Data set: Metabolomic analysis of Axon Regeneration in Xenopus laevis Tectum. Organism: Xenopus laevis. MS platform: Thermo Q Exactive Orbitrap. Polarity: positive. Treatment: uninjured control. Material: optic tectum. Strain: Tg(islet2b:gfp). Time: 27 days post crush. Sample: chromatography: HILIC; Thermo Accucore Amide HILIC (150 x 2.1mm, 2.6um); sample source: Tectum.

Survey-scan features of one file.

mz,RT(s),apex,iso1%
172.169,55,2.9e5,-
258.278,55,2.8e5,-
509.286,55,2.8e5,-
278.232,55,2.8e5,-
90.977,55,2.7e5,-
506.323,55,2.7e5,-
127.123,55,2.6e5,-
449.286,55,2.6e5,-
186.185,55,2.6e5,-
126.128,55,2.5e5,-
206.102,55,2.3e5,-
81.045,55,2.3e5,-
347.130,55,2.2e5,-
264.091,55,2.2e5,-
121.974,55,2.2e5,-
144.138,55,2.2e5,-
140.068,55,1.9e5,-
425.286,55,1.9e5,-
156.042,55,1.8e5,-
277.077,55,1.7e5,-
210.133,55,1.7e5,-
334.286,55,1.7e5,-
233.174,55,1.7e5,-
129.138,55,1.7e5,-
202.180,55,1.6e5,-
315.308,55,1.5e5,-
550.349,55,1.5e5,-
190.107,55,1.4e5,-
465.260,55,1.4e5,-
350.166,55,1.4e5,-
159.112,55,1.2e5,-
183.149,55,1.1e5,-
339.263,55,1.0e5,-
314.324,55,9.5e4,-
212.200,55,9.0e4,-
342.211,55,8.9e4,-
121.016,59,1.3e6,-
318.278,59,1.3e6,29
106.046,59,1.3e6,-
326.377,59,1.3e6,23
132.003,59,1.3e6,-
123.079,59,1.3e6,-
654.396,59,1.2e6,40
597.338,59,1.2e6,31
321.130,59,1.1e6,18
698.422,59,1.1e6,42
139.123,59,1.1e6,-
444.330,59,1.1e6,31
312.288,59,1.1e6,16
587.273,59,1.1e6,28
553.312,59,1.1e6,27
314.304,59,1.0e6,13
631.299,59,1.0e6,21
349.182,59,9.7e5,11
664.461,59,9.5e5,38
277.104,59,9.5e5,-
365.156,59,9.4e5,-
270.278,59,9.2e5,18
493.312,59,9.1e5,22
144.982,59,9.0e5,-
368.424,59,9.0e5,21
277.113,59,9.0e5,20
146.018,59,8.8e5,-
478.291,59,8.7e5,16
308.242,59,8.5e5,27
328.232,59,8.4e5,14
240.180,59,8.2e5,-
313.197,59,8.2e5,-
509.286,59,8.1e5,-
130.159,59,8.1e5,-
409.182,59,8.0e5,-
641.364,59,8.0e5,35
215.125,59,8.0e5,-
141.138,59,7.9e5,-
543.247,59,7.7e5,32
348.325,59,7.5e5,22
285.327,59,7.5e5,-
81.988,59,7.4e5,-
313.320,59,7.3e5,-
331.208,59,7.2e5,-
208.117,59,7.2e5,-
302.283,59,7.1e5,-
366.291,59,6.9e5,27
520.331,59,6.9e5,19
196.205,59,6.9e5,9
330.314,59,6.8e5,25
421.316,59,6.7e5,29
453.208,59,6.6e5,-
132.102,59,6.5e5,-
118.123,59,6.4e5,-
153.138,59,6.2e5,-
393.208,59,6.2e5,21
212.149,59,6.2e5,-
527.273,59,6.1e5,33
675.325,59,6.1e5,35
483.247,59,5.9e5,29
116.107,59,5.9e5,-
280.299,59,5.8e5,-
285.289,59,5.8e5,-
91.054,59,5.7e5,-
685.390,59,5.6e5,29
121.974,59,5.6e5,-
155.144,59,5.6e5,-
195.122,59,5.5e5,-
111.092,59,5.5e5,-
242.283,59,5.4e5,-
400.304,59,5.3e5,-
374.340,59,5.3e5,-
449.286,59,5.3e5,-
239.148,59,5.2e5,-
719.351,59,5.2e5,-
233.078,59,5.2e5,-
708.487,59,5.1e5,52
296.242,59,5.1e5,-
742.448,59,5.0e5,45
312.361,59,5.0e5,-
299.305,59,5.0e5,-
146.980,59,4.9e5,-
186.185,59,4.8e5,-
158.154,59,4.8e5,-
465.260,59,4.8e5,-
172.169,59,4.7e5,-
434.265,59,4.7e5,-
203.175,59,4.7e5,-
268.211,59,4.7e5,-
499.221,59,4.6e5,-
200.200,59,4.6e5,-
537.338,59,4.5e5,31
338.260,59,4.5e5,-
254.283,59,4.4e5,-
114.128,59,4.4e5,-
228.231,59,4.3e5,-
472.362,59,4.3e5,-
119.118,59,4.3e5,-
581.364,59,4.3e5,-
571.299,59,4.2e5,-
97.076,59,4.2e5,-
372.258,59,4.2e5,-
497.234,59,4.0e5,-
271.274,59,4.0e5,-
258.278,59,3.9e5,-
214.216,59,3.9e5,-
251.184,59,3.9e5,-
336.273,59,3.8e5,-
516.388,59,3.7e5,-
144.138,59,3.7e5,-
270.314,59,3.7e5,-
172.979,59,3.6e5,-
108.081,59,3.6e5,-
425.286,59,3.6e5,-
506.323,59,3.6e5,-
173.078,59,3.6e5,-
71.082,59,3.5e5,-
388.392,59,3.5e5,-
240.966,59,3.5e5,-
126.128,59,3.5e5,-
387.086,59,3.5e5,-
437.234,59,3.5e5,-
115.123,59,3.5e5,-
90.977,59,3.4e5,-
763.377,59,3.4e5,-
371.091,59,3.4e5,-
250.201,59,3.3e5,-
316.320,59,3.3e5,-
405.260,59,3.2e5,-
122.096,59,3.1e5,-
342.336,59,3.1e5,-
255.156,59,3.1e5,-
101.108,59,3.1e5,-
148.096,59,3.1e5,-
439.221,59,3.0e5,-
272.294,59,3.0e5,-
242.247,59,2.9e5,-
294.278,59,2.9e5,-
752.513,59,2.8e5,24
117.102,59,2.8e5,-
405.052,59,2.8e5,-
328.320,59,2.7e5,-
127.123,59,2.7e5,-
342.101,59,2.7e5,-
82.053,59,2.6e5,-
277.077,59,2.5e5,-
449.347,59,2.5e5,-
495.089,59,2.5e5,-
659.351,59,2.5e5,-
729.416,59,2.5e5,-
830.500,59,2.5e5,-
310.273,59,2.4e5,-
615.325,59,2.4e5,-
222.169,59,2.4e5,-
541.260,59,2.4e5,-
428.336,59,2.4e5,-
340.393,59,2.3e5,-
525.286,59,2.3e5,-
334.286,59,2.3e5,-
796.539,59,2.2e5,39
181.133,59,2.2e5,-
326.253,59,2.2e5,-
195.149,59,2.2e5,-
179.035,59,2.2e5,-
165.138,59,2.2e5,-
280.190,59,2.1e5,-
289.140,59,2.1e5,-
85.076,59,2.1e5,-
97.040,59,2.1e5,-
155.154,59,2.1e5,-
703.377,59,2.0e5,-
462.296,59,2.0e5,-
391.192,59,1.9e5,-
230.247,59,1.9e5,-
301.074,59,1.9e5,-
625.390,59,1.8e5,-
141.102,59,1.8e5,-
550.349,59,1.8e5,-
202.180,59,1.8e5,-
479.094,59,1.8e5,-
252.143,59,1.8e5,-
416.284,59,1.8e5,-
303.141,59,1.7e5,-
389.249,59,1.7e5,-
340.356,59,1.7e5,-
376.356,59,1.7e5,-
291.215,59,1.7e5,-
347.130,59,1.7e5,-
150.127,59,1.7e5,-
560.414,59,1.6e5,-
807.403,59,1.6e5,-
362.304,59,1.5e5,-
669.416,59,1.5e5,-
136.112,59,1.5e5,-
173.029,59,1.5e5,-
276.268,59,1.5e5,-
90.092,59,1.5e5,-
87.715,59,1.4e5,-
403.192,59,1.4e5,-
188.164,59,1.4e5,-
336.309,59,1.4e5,-
600.466,59,1.4e5,-
511.084,59,1.3e5,-
317.048,59,1.3e5,-
272.257,59,1.3e5,-
200.237,59,1.3e5,-
546.398,59,1.3e5,-
350.166,59,1.3e5,-
550.626,59,1.1e5,-
254.159,59,1.1e5,-
176.139,59,1.1e5,-
129.102,59,1.1e5,-
190.107,59,1.1e5,-
569.312,59,1.0e5,-
393.285,60,1.2e6,20
476.305,60,1.1e6,18
460.268,60,1.1e6,-
482.403,60,1.1e6,-
438.377,60,1.0e6,-
299.120,60,1.0e6,-
100.112,60,8.8e5,-
394.351,60,8.4e5,-
483.164,60,8.3e5,-
424.362,60,8.0e5,-
443.333,60,7.2e5,-
867.523,60,6.9e5,61
453.166,60,6.6e5,-
468.388,60,6.3e5,-
182.190,60,5.8e5,-
366.320,60,5.3e5,-
207.075,60,5.3e5,-
219.094,60,5.2e5,-
380.336,60,4.8e5,-
106.086,60,4.5e5,-
786.474,60,4.3e5,47
564.357,60,4.0e5,27
399.249,60,3.4e5,-
434.311,60,3.2e5,-
114.066,60,2.9e5,-
481.261,60,2.7e5,-
398.240,60,2.5e5,-
736.540,60,2.1e5,58
452.393,60,2.0e5,-
226.951,60,1.9e5,-
408.367,60,1.7e5,-
659.581,60,1.7e5,-
608.383,60,1.7e5,-
422.383,60,1.6e5,-
414.214,60,1.6e5,-
540.372,60,1.4e5,-
122.081,60,1.4e5,-
283.174,60,1.3e5,-
457.275,60,1.3e5,-
166.107,60,1.2e5,-
245.110,60,1.1e5,-
540.445,60,1.1e5,-
652.409,60,1.0e5,-
341.227,60,9.3e4,-
573.409,60,9.2e4,-
87.711,60,8.9e4,-
576.330,66,1.1e5,-
708.509,69,6.8e5,-
205.073,69,9.5e4,-
484.167,70,7.3e5,8
81.045,70,3.9e5,-
603.321,70,3.7e5,34
946.775,70,3.6e5,46
95.061,70,3.6e5,-
87.092,70,3.4e5,-
698.533,70,3.4e5,25
284.322,70,2.6e5,-
164.039,70,2.5e5,-
580.331,70,2.3e5,27
313.082,70,1.0e5,-
102.055,70,1.0e5,-
510.398,70,9.3e4,-
524.414,70,9.0e4,-
554.461,70,8.4e4,-
588.445,70,8.4e4,-
325.153,70,8.4e4,-
393.208,73,1.3e6,18
680.479,73,1.3e6,51
566.344,73,1.3e6,41
277.113,73,1.3e6,21
570.456,73,1.3e6,25
401.287,73,1.2e6,-
587.274,73,1.2e6,33
509.287,73,1.2e6,-
348.325,73,1.2e6,-
503.333,73,1.2e6,24
453.209,73,1.2e6,-
352.305,73,1.2e6,-
493.313,73,1.2e6,31
437.192,73,1.2e6,-
631.300,73,1.2e6,29
116.107,73,1.2e6,-
473.344,73,1.1e6,-
245.110,73,1.1e6,-
233.078,73,1.1e6,-
385.292,73,1.1e6,-
155.144,73,1.1e6,-
610.370,73,1.1e6,37
302.284,73,1.1e6,-
330.315,73,1.1e6,-
459.307,73,1.0e6,29
641.365,73,1.0e6,45
543.247,73,1.0e6,-
444.331,73,1.0e6,24
522.318,73,1.0e6,36
118.123,73,1.0e6,-
434.312,73,1.0e6,22
445.312,73,1.0e6,-
476.305,73,1.0e6,22
331.208,73,1.0e6,-
449.286,73,1.0e6,26
527.274,73,9.8e5,28
547.359,73,9.8e5,28
280.299,73,9.8e5,-
158.154,73,9.8e5,-
242.284,73,9.8e5,-
537.339,73,9.7e5,29
195.122,73,9.6e5,-
431.276,73,9.6e5,-
556.441,73,9.5e5,-
457.276,73,9.5e5,-
675.326,73,9.1e5,27
212.149,73,9.1e5,-
119.118,73,9.0e5,-
484.383,73,8.9e5,26
531.386,73,8.8e5,-
654.396,73,8.8e5,-
357.260,73,8.8e5,-
172.169,73,8.7e5,-
542.425,73,8.7e5,26
475.302,73,8.6e5,-
685.391,73,8.5e5,-
289.141,73,8.5e5,-
437.235,73,8.3e5,-
144.138,73,8.2e5,-
519.328,73,8.1e5,-
200.201,73,8.0e5,-
228.232,73,7.7e5,-
254.284,73,7.5e5,-
445.292,73,7.4e5,-
520.332,73,7.4e5,-
473.263,73,7.4e5,-
499.221,73,7.4e5,-
591.386,73,7.2e5,-
664.462,73,7.2e5,40
465.260,73,7.2e5,-
478.292,73,7.2e5,31
489.318,73,7.2e5,-
497.235,73,7.0e5,-
517.370,73,7.0e5,-
272.294,73,7.0e5,-
528.409,73,6.9e5,-
719.352,73,6.8e5,-
483.247,73,6.8e5,-
313.320,73,6.8e5,-
221.074,73,6.7e5,-
324.150,73,6.7e5,-
308.243,73,6.7e5,-
239.148,73,6.6e5,-
533.344,73,6.5e5,-
